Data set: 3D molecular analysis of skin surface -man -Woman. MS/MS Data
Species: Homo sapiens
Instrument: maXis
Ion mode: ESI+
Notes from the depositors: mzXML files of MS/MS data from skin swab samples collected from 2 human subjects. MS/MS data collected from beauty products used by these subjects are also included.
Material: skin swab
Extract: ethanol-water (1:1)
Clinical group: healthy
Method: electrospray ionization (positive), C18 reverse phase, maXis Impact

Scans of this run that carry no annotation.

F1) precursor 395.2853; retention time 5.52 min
{"mz": [395.287,268.161,337.359,254.250,393.255,110.033,331.108,360.182,233.009,265.164],
 "intensity": [999,145,137,122,122,112,112,107,104,104]}

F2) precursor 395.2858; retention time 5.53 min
{"mz": [395.288,204.070,377.302,236.139,281.246,97.063,347.271,313.159,360.265,109.062],
 "intensity": [999,277,253,249,244,229,225,220,220,210]}

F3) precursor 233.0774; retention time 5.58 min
{"mz": [233.076,231.244,175.060,101.949,231.271,215.116,135.054,193.035,208.239],
 "intensity": [999,839,767,660,660,607,553,357,268]}

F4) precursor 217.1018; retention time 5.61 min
{"mz": [215.093,189.008,199.172,95.027],
 "intensity": [999,689,620,241]}

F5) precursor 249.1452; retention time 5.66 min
{"mz": [249.144,232.014,124.049,155.017,188.992,236.085,133.095,203.922,173.167,135.001],
 "intensity": [999,316,309,290,284,277,271,258,232,193]}

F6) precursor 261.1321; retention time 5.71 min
{"mz": [136.032,188.013,222.093,215.148,259.020,245.167,208.156,243.084,245.002,203.079],
 "intensity": [999,835,776,686,656,626,566,522,492,477]}

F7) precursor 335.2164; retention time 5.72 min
{"mz": [335.219,306.130,165.051,277.919,214.090,239.156,309.196,125.093,201.042,333.197],
 "intensity": [999,203,183,180,176,168,168,164,164,164]}

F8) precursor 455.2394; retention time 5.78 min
{"mz": [455.239,342.209,341.885,193.154,198.243,339.174,111.082,341.164,453.277,315.191],
 "intensity": [999,218,214,196,192,183,179,175,175,170]}

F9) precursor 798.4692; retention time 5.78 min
{"mz": [795.414,741.738,256.292,504.707,732.918,796.478,343.683,789.429,795.132,543.165],
 "intensity": [999,791,753,714,714,714,661,584,584,571]}

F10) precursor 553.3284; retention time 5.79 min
{"mz": [553.331,551.320,187.119,267.070,181.113,295.231,383.128,416.226,135.081,113.011],
 "intensity": [999,643,514,475,465,425,415,415,406,396]}

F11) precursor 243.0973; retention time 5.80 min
{"mz": [243.099,241.139,163.128,97.099,229.076,149.101,225.209,92.112,143.998,189.134],
 "intensity": [999,342,226,193,177,173,173,165,165,165]}

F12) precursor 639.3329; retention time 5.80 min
{"mz": [639.328,237.131,332.351,378.192,579.349,637.335,504.233,279.151,423.076,471.210],
 "intensity": [999,403,268,259,259,253,244,224,224,219]}

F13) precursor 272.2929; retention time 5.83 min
{"mz": [272.296,270.317,217.179,164.055,252.163,255.184,217.082,139.863,205.971,235.138],
 "intensity": [999,867,238,228,223,218,213,208,193,193]}

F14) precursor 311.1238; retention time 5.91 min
{"mz": [311.126,142.937,104.060,295.230,179.115,100.067,148.034,276.196,206.211,285.065],
 "intensity": [999,265,200,184,170,163,163,156,150,146]}

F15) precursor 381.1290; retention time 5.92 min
{"mz": [381.133,364.160,319.229,225.126,120.100,207.178,300.150,305.108,343.123,345.243],
 "intensity": [999,179,172,146,133,133,127,127,127,127]}

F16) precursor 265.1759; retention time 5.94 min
{"mz": [265.178,263.123,237.113,135.054,255.130,129.057,192.140,247.163,205.126,200.092],
 "intensity": [999,601,372,356,356,339,330,296,279,271]}

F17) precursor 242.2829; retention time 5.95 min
{"mz": [242.280,163.118,240.231,166.080,201.175,109.100,208.173,231.253,213.962,225.180],
 "intensity": [999,201,193,181,173,169,153,145,142,126]}

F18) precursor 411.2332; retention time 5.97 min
{"mz": [411.232,301.181,281.788,379.301,356.182,364.699,258.287,161.974,221.113,295.273],
 "intensity": [999,154,142,139,137,134,129,126,119,119]}

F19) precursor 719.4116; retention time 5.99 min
{"mz": [719.421,296.156,539.216,317.223,607.263,112.950,161.061,346.172,393.274,303.112],
 "intensity": [999,155,140,135,131,123,121,116,116,114]}

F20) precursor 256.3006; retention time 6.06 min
{"mz": [203.185,256.303,109.101,137.111,195.134,212.201,111.111,174.153,221.191,109.038],
 "intensity": [999,982,778,450,393,393,385,385,352,344]}

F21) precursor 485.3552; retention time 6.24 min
{"mz": [308.291,309.299,241.980,404.210,442.197,339.861,151.113,267.207,175.089,315.075],
 "intensity": [999,365,200,188,181,171,165,162,155,155]}

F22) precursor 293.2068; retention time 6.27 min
{"mz": [291.199,293.205,278.203,131.082,165.079,291.227,117.072,207.141,237.172,158.121],
 "intensity": [999,740,592,564,518,453,444,426,426,407]}

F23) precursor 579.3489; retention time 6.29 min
{"mz": [577.320,577.363,577.827,315.202,307.103,421.171,576.336,478.288,401.223,445.228],
 "intensity": [999,967,548,537,494,494,494,483,473,462]}

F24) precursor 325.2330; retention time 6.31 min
{"mz": [325.236,286.277,285.279,305.295,226.218,259.055,282.269,103.072,307.270,292.233],
 "intensity": [999,503,465,349,341,333,325,310,294,271]}

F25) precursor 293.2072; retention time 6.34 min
{"mz": [293.209,267.054,285.035,101.947,264.003,109.065,190.162,291.200,273.181,171.117],
 "intensity": [999,354,354,330,306,298,250,250,242,201]}

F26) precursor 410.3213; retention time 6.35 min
{"mz": [410.321,132.100,334.212,363.305,310.151,245.068,371.161,182.993,213.168,185.088],
 "intensity": [999,118,116,108,105,97,95,90,86,84]}

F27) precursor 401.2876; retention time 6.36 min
{"mz": [401.289,283.259,239.236,383.275,110.102,290.178,399.257,133.106,145.046,301.171],
 "intensity": [999,507,433,248,239,179,157,151,145,142]}

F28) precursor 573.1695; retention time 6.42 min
{"mz": [573.172,571.301,306.147,371.227,155.105,310.821,519.316,201.132,399.232,365.147],
 "intensity": [999,90,84,64,62,62,62,60,60,59]}

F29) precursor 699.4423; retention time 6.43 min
{"mz": [697.429,215.143,303.170,401.234,369.664,307.210,581.383,366.220,440.357,355.176],
 "intensity": [999,889,889,889,843,765,749,702,702,687]}

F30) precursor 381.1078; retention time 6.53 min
{"mz": [343.222,189.120,160.990,339.142,310.057,336.281,297.242,329.245,162.089,289.091],
 "intensity": [999,871,819,794,743,666,614,563,128,128]}

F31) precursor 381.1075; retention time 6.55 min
{"mz": [381.112,163.070,112.123,287.132,310.057,269.209,233.137,339.069,379.146,275.800],
 "intensity": [999,401,378,370,370,354,322,307,275,260]}

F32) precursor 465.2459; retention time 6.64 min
{"mz": [385.292,386.299,463.301,227.196,255.047,301.050,333.194,285.700,440.754,115.959],
 "intensity": [999,169,105,60,57,53,53,48,45,44]}

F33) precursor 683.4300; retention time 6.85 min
{"mz": [683.434,681.437,605.427,597.338,680.434,681.337,680.325,680.420,679.407,681.320],
 "intensity": [999,396,333,231,231,222,216,197,193,184]}

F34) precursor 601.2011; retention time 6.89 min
{"mz": [601.202,105.035,534.324,598.392,233.077,497.255,377.215,569.367,583.439,203.073],
 "intensity": [999,81,34,34,34,33,33,31,31,30]}

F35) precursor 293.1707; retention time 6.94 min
{"mz": [293.172,135.114,137.097,291.213,160.135,215.814,284.255,106.903,188.879],
 "intensity": [999,228,191,191,182,145,46,25,25]}

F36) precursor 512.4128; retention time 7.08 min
{"mz": [512.415,495.393,301.271,496.391,509.409,327.201,169.196,497.375,271.277,403.231],
 "intensity": [999,822,765,567,482,432,404,404,361,340]}

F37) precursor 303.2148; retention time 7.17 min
{"mz": [145.091,89.019,301.309,123.117,135.029,261.187,285.250,113.056,284.264,117.015],
 "intensity": [999,606,510,468,446,436,436,425,425,404]}

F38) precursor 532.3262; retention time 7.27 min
{"mz": [532.325,529.362,311.292,342.670,339.167,509.979,335.176,440.178,466.251,270.287],
 "intensity": [999,239,226,205,181,171,168,168,164,154]}

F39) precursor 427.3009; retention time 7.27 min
{"mz": [427.301,425.207,425.267,386.290,97.105,329.693,292.131,352.308,425.688,424.806],
 "intensity": [999,373,206,190,183,174,167,160,157,151]}

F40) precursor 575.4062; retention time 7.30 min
{"mz": [575.411,165.847,572.353,526.567,573.348,288.171,411.340,449.227,537.332,147.026],
 "intensity": [999,168,161,158,158,155,155,152,152,145]}

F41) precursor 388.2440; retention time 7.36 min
{"mz": [388.248,309.934,171.933,119.094,326.704,121.103,172.204,245.072,315.930,194.117],
 "intensity": [999,157,152,142,122,119,109,109,102,87]}

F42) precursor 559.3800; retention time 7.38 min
{"mz": [559.377,226.942,430.894,371.204,409.151,535.377,307.217,391.207,367.238,255.225],
 "intensity": [999,160,160,157,157,147,144,144,137,131]}

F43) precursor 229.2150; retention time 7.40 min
{"mz": [229.215,153.165,184.975,213.121,117.130,155.874,103.072,107.089,135.119,159.996],
 "intensity": [999,226,226,212,207,203,198,193,193,189]}

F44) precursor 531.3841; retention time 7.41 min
{"mz": [531.386,529.348,367.242,260.142,401.251,121.094,529.870,201.078,107.082,262.917],
 "intensity": [999,149,77,75,68,67,66,64,63,60]}

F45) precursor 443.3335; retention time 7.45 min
{"mz": [443.331,311.294,132.842,130.009,241.059,423.310,332.221,417.255,215.175,258.137],
 "intensity": [999,144,75,68,68,68,66,66,65,65]}

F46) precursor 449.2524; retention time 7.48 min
{"mz": [369.299,370.295,449.249,371.288,447.303,226.948,141.184,446.287,213.258,136.029],
 "intensity": [999,399,241,153,149,140,133,120,113,99]}

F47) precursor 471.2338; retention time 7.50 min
{"mz": [471.235,200.137,111.113,375.253,150.988,177.104,415.253,429.202,432.764,255.213],
 "intensity": [999,367,322,322,305,305,282,277,260,254]}

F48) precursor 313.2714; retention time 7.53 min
{"mz": [311.160,311.253,161.090,105.080,253.251,188.166,257.242,154.991,128.080,275.274],
 "intensity": [999,530,371,326,303,273,265,250,242,227]}

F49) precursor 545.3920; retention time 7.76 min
{"mz": [480.283,188.101,221.080,436.498,476.952,479.289,191.180,99.941,117.935,525.362],
 "intensity": [999,941,883,854,840,811,797,695,680,680]}

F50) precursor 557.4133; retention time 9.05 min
{"mz": [554.874,554.358,555.385,553.870,411.272,396.065,430.288,517.373,388.136,156.907],
 "intensity": [999,952,575,565,518,509,509,509,500,471]}

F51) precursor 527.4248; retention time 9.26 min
{"mz": [527.427,524.354,524.563,525.475,479.803,443.872,502.857,521.368,411.037,523.975],
 "intensity": [999,100,94,91,84,82,82,80,77,77]}

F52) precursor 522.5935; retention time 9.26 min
{"mz": [522.592,298.346,270.314,520.578,520.332,358.713,255.136,268.294,519.357,488.857],
 "intensity": [999,136,127,72,56,55,51,50,49,47]}

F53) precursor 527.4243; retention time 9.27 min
{"mz": [527.427,524.370,524.312,524.607,525.406,452.184,524.900,402.870,510.203,428.921],
 "intensity": [999,65,55,54,51,42,40,39,39,36]}

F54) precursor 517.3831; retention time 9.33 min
{"mz": [517.384,158.962,233.108,186.917,226.955,277.189,229.211,467.342,453.365,194.084],
 "intensity": [999,288,230,204,204,192,173,173,165,161]}

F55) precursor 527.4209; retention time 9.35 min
{"mz": [524.859,524.360,527.428,525.360,525.870,524.607,520.142,525.277,218.098,271.318],
 "intensity": [999,868,864,461,250,145,83,82,75,74]}

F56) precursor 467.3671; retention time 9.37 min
{"mz": [467.372,196.145,318.106,429.359,463.658,135.082,159.116,398.266,128.955,171.117],
 "intensity": [999,448,400,376,360,344,336,320,312,312]}

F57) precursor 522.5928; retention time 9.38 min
{"mz": [522.594,298.345,270.313,268.291,519.405,299.347,210.120,488.323,507.377,513.365],
 "intensity": [999,130,103,98,81,76,74,68,68,65]}

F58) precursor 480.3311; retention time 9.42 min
{"mz": [480.332,478.355,470.348,477.325,477.852,194.104,473.961,124.986,149.137,469.337],
 "intensity": [999,80,59,58,52,49,49,44,44,44]}

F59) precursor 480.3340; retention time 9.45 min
{"mz": [480.336,282.292,296.176,301.211,308.366,415.333,387.159,470.333,345.157,465.408],
 "intensity": [999,203,199,186,177,164,156,147,138,138]}

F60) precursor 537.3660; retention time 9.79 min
{"mz": [537.365,199.165,514.996,535.391,534.666,522.112,277.131,336.922,534.888,535.338],
 "intensity": [999,199,150,147,145,127,125,120,115,110]}

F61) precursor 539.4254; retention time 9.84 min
{"mz": [539.429,536.365,536.851,336.928,272.258,226.970,504.333,339.051,103.090,404.923],
 "intensity": [999,267,208,198,146,143,131,121,114,109]}

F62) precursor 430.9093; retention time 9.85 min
{"mz": [226.951,429.254,158.964,429.323,227.964,311.292,112.142,362.922,294.952,159.964],
 "intensity": [999,171,142,133,128,111,104,97,89,87]}

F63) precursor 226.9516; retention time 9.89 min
{"mz": [158.964,174.976,211.165,162.984,172.989,225.109,159.964,225.150,166.833],
 "intensity": [999,345,323,287,257,250,220,213,103]}

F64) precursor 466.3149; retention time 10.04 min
{"mz": [466.316,456.337,400.214,463.354,349.873,443.982,459.673,390.802,464.348,177.223],
 "intensity": [999,125,95,80,50,50,48,40,40,16]}

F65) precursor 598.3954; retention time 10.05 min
{"mz": [598.397,595.923,562.866,304.895,596.442,595.363,579.134,212.056,317.169,447.402],
 "intensity": [999,337,265,170,161,151,142,139,139,139]}

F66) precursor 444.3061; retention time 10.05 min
{"mz": [444.307,277.186,441.302,255.983,434.314,441.942,333.168,442.310,314.866,310.898],
 "intensity": [999,162,162,155,151,151,144,144,116,109]}

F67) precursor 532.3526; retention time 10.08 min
{"mz": [520.488,530.351,226.964,529.664,529.994,220.944,442.285,522.369,509.669,265.161],
 "intensity": [999,917,868,786,786,737,720,720,688,622]}

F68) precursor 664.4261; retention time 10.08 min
{"mz": [158.968,498.903,641.042,287.182,598.900,661.965,608.450,227.951,662.648,226.952],
 "intensity": [999,945,799,781,763,727,691,672,654,636]}

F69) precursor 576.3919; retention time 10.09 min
{"mz": [574.002,139.111,444.867,574.045,517.771,554.772,238.907,363.863,424.892,270.857],
 "intensity": [999,796,777,740,684,574,555,536,536,518]}

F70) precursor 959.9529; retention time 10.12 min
{"mz": [956.763,242.925,585.406,957.760,226.942,891.851,909.250,918.588,927.871,958.302],
 "intensity": [999,799,799,799,710,710,688,688,688,644]}

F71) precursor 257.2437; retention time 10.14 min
{"mz": [257.243,230.948,252.944,191.203,198.942,195.131,200.934,240.231,226.930,222.925],
 "intensity": [999,462,395,361,344,319,319,319,294,277]}

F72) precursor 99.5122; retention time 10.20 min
{"mz": [93.007,89.008,78.889],
 "intensity": [999,817,114]}
